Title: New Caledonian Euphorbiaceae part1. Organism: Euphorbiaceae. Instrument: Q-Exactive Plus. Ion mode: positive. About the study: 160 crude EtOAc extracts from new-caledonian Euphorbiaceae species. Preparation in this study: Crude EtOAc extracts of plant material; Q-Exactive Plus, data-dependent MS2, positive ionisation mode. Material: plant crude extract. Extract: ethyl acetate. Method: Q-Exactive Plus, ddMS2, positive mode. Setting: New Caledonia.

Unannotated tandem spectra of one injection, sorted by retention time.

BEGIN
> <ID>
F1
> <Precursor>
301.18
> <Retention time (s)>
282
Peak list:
149.060(4)
175.112(3)
199.112(3)
227.106(19)
228.110(2)
229.122(6)
255.101(100)
256.105(13)
273.112(62)
274.115(8)
301.180(37)
END

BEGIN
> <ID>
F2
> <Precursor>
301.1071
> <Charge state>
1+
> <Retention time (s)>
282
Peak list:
97.065(2)
149.060(8)
175.111(6)
189.091(3)
199.112(6)
215.106(3)
227.106(20)
229.122(5)
241.085(4)
242.091(2)
255.101(100)
256.105(11)
273.112(57)
274.115(6)
286.083(2)
301.107(9)
END

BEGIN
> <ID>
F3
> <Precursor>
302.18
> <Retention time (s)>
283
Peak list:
83.050(4)
97.065(7)
109.101(5)
149.060(26)
150.063(4)
175.112(16)
189.091(8)
199.112(16)
200.115(5)
215.107(8)
227.106(28)
227.140(4)
228.110(14)
229.123(7)
230.125(4)
255.101(100)
256.105(70)
257.109(6)
273.112(52)
274.115(40)
287.080(5)
302.183(73)
END

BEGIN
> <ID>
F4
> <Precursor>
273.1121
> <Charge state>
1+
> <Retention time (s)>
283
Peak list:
147.080(1)
186.103(1)
189.128(1)
199.112(3)
201.128(1)
203.070(1)
203.107(6)
211.111(1)
212.083(1)
217.122(2)
227.106(23)
228.110(2)
229.122(5)
245.117(40)
246.121(4)
255.101(17)
256.105(2)
258.088(4)
273.112(100)
END

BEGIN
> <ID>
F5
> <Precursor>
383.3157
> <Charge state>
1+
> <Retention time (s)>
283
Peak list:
55.055(21)
57.071(46)
67.055(55)
69.070(41)
71.086(46)
79.055(24)
81.070(92)
83.086(38)
85.102(37)
93.070(46)
95.086(100)
97.101(40)
107.086(31)
109.101(47)
119.086(19)
121.101(49)
125.096(20)
135.117(23)
139.112(19)
211.205(28)
216.065(25)
347.294(28)
END

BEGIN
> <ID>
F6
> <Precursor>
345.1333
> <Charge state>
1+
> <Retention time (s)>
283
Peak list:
57.071(3)
95.086(4)
109.101(2)
211.111(4)
215.106(4)
229.122(14)
239.106(47)
240.109(5)
241.122(3)
242.093(4)
243.065(100)
243.100(5)
244.068(9)
257.117(53)
258.089(34)
258.119(4)
259.092(5)
267.101(13)
268.106(2)
285.112(40)
286.115(7)
299.127(5)
END

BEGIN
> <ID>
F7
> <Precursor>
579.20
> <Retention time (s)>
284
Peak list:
225.091(4)
237.090(4)
239.106(3)
253.086(100)
254.089(8)
255.101(3)
265.085(4)
267.101(3)
269.117(11)
281.081(2)
282.089(2)
284.103(3)
297.112(14)
298.119(11)
299.127(8)
END

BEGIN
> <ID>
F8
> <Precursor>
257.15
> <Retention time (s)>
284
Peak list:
69.034(4)
147.080(20)
173.096(9)
187.075(25)
187.111(5)
197.096(5)
199.112(5)
200.083(7)
201.090(7)
211.112(5)
212.164(4)
214.098(5)
215.073(4)
215.106(32)
216.109(3)
228.110(4)
229.086(3)
239.106(10)
239.143(5)
242.092(4)
243.065(88)
257.153(100)
END

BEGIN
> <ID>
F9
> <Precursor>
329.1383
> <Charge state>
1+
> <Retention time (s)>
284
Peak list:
241.122(42)
242.125(4)
269.117(100)
270.120(12)
301.143(10)
END

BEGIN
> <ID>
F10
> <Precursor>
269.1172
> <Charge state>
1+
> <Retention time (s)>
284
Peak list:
209.096(12)
210.102(3)
213.127(4)
223.112(2)
226.099(10)
241.122(100)
242.125(12)
269.117(35)
END

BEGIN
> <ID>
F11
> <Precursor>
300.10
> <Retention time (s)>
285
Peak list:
227.107(19)
229.122(6)
241.086(5)
255.101(100)
256.108(4)
269.117(3)
273.112(53)
END

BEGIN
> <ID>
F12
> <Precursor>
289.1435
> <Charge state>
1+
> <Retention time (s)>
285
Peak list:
81.070(6)
93.070(7)
95.086(6)
107.086(6)
109.101(5)
123.117(5)
149.133(5)
171.081(13)
187.112(6)
193.101(11)
199.075(23)
200.082(8)
211.112(62)
212.116(5)
215.106(100)
216.110(9)
229.123(9)
231.102(18)
239.107(6)
243.102(11)
257.117(6)
271.133(8)
END

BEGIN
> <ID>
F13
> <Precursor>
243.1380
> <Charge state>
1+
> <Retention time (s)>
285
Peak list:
172.088(2)
179.085(7)
181.101(2)
185.096(4)
186.103(2)
188.083(5)
196.088(7)
197.096(8)
198.103(3)
200.083(3)
201.091(6)
202.099(32)
203.106(13)
211.112(37)
212.119(31)
213.091(7)
213.126(10)
215.072(2)
215.106(9)
228.114(48)
229.118(6)
243.138(100)
END

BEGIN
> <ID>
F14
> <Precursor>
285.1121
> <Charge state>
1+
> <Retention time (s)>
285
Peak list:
64.042(6)
159.117(3)
211.112(8)
215.071(9)
215.106(9)
224.083(3)
225.090(4)
226.098(4)
229.123(7)
239.106(100)
240.110(9)
241.085(4)
242.094(7)
243.102(4)
253.085(6)
257.117(66)
258.121(7)
267.101(22)
268.104(2)
269.081(9)
270.087(10)
285.112(52)
END

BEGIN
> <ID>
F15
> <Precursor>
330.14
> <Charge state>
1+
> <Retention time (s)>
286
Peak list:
241.122(26)
242.126(6)
257.081(14)
269.117(100)
270.120(29)
271.123(2)
301.143(22)
302.146(7)
END

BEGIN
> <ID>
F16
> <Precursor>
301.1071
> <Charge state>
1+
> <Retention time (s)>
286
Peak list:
227.106(20)
229.122(7)
241.122(2)
255.101(100)
256.105(11)
269.117(10)
273.112(51)
274.115(6)
301.111(4)
END

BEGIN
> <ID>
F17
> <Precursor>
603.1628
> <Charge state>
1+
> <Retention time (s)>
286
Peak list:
277.047(16)
305.042(66)
306.047(11)
306.087(8)
321.109(100)
322.113(9)
END

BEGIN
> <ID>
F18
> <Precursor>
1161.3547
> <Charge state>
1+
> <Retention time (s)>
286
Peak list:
209.096(3)
237.091(6)
239.107(6)
255.101(7)
265.086(13)
267.101(8)
269.117(27)
270.121(2)
284.104(2)
297.112(100)
298.119(82)
299.126(19)
END

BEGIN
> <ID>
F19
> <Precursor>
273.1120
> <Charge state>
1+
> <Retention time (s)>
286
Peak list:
203.106(3)
227.107(24)
228.110(3)
229.122(8)
245.117(11)
255.101(100)
256.105(12)
273.112(72)
END

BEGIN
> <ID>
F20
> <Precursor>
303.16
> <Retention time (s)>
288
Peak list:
60.045(28)
81.070(4)
95.086(4)
109.101(4)
187.112(9)
201.091(17)
202.098(6)
211.111(5)
212.119(3)
215.107(30)
217.086(8)
226.099(4)
228.113(7)
229.122(5)
242.094(6)
243.102(19)
243.138(100)
244.141(11)
256.105(11)
257.115(8)
268.263(4)
274.116(5)
END

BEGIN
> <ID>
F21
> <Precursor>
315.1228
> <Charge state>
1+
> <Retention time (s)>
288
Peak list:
60.045(12)
74.060(5)
81.070(7)
83.050(15)
151.112(49)
175.039(25)
211.111(6)
213.091(8)
227.106(7)
239.106(11)
241.087(7)
255.101(33)
256.108(21)
269.117(24)
282.088(23)
283.096(50)
284.100(7)
287.128(7)
297.112(100)
298.115(11)
300.099(48)
315.122(100)
END

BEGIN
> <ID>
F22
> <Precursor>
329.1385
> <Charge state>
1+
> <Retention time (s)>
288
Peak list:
209.096(3)
223.111(3)
226.098(4)
241.122(76)
242.125(8)
254.094(2)
269.117(100)
270.120(10)
287.127(15)
END

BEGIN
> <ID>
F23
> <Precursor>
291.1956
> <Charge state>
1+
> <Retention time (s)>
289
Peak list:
55.055(33)
67.055(47)
71.086(50)
79.055(39)
81.070(58)
93.070(47)
95.086(57)
99.081(32)
107.049(75)
107.086(38)
109.101(36)
111.081(32)
119.086(39)
123.044(32)
135.081(31)
149.096(36)
163.112(39)
177.127(38)
179.106(39)
245.190(34)
273.184(42)
291.195(100)
END

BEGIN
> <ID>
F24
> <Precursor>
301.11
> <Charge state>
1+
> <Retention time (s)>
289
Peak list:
225.088(3)
227.106(22)
229.122(6)
231.029(3)
233.044(2)
239.106(5)
240.110(27)
241.086(4)
241.114(5)
242.091(3)
255.101(100)
256.105(13)
257.112(3)
268.105(19)
269.113(17)
270.084(3)
270.116(4)
273.112(53)
274.116(7)
285.107(18)
286.109(4)
301.106(8)
END

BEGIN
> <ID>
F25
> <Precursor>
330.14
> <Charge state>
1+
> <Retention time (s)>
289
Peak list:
209.096(4)
210.103(3)
223.111(4)
226.099(6)
241.122(80)
242.125(23)
254.093(3)
269.117(100)
270.120(30)
287.127(16)
288.131(5)
END

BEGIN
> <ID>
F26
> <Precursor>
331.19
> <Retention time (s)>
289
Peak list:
83.049(6)
175.015(11)
210.100(7)
224.114(5)
226.098(5)
227.103(9)
229.122(43)
230.125(5)
239.106(6)
241.122(34)
242.125(82)
243.128(41)
257.081(12)
257.117(14)
269.117(26)
270.120(100)
271.095(7)
271.123(68)
285.111(10)
288.131(18)
289.134(13)
331.187(69)
END

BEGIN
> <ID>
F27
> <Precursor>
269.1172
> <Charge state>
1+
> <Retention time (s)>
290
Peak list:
57.071(3)
71.086(3)
81.070(3)
201.091(3)
209.096(14)
210.103(7)
215.107(3)
223.111(8)
226.098(15)
227.104(3)
241.122(100)
242.125(12)
254.093(8)
269.117(47)
END

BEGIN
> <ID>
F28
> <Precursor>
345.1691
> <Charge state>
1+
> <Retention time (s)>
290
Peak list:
115.076(6)
163.075(100)
164.079(6)
177.091(8)
189.091(13)
199.111(9)
203.107(13)
211.111(16)
215.106(15)
217.122(18)
229.123(7)
239.106(15)
252.114(7)
253.121(7)
257.116(11)
267.103(6)
267.137(73)
268.144(22)
269.153(7)
285.112(12)
285.148(16)
327.159(13)
END

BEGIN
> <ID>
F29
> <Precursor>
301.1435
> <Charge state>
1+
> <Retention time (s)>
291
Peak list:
223.111(8)
224.119(5)
240.114(7)
255.103(5)
255.138(90)
256.141(10)
268.109(5)
273.112(3)
283.133(100)
284.136(12)
301.143(4)
END

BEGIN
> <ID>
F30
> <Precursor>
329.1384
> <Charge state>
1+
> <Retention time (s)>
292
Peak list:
87.044(4)
95.086(3)
125.060(3)
209.097(4)
223.111(3)
226.099(4)
227.200(2)
241.083(2)
241.122(70)
242.125(7)
254.094(3)
255.102(6)
269.117(100)
270.120(11)
271.096(4)
285.112(4)
286.120(6)
287.128(17)
297.113(5)
329.138(6)
END
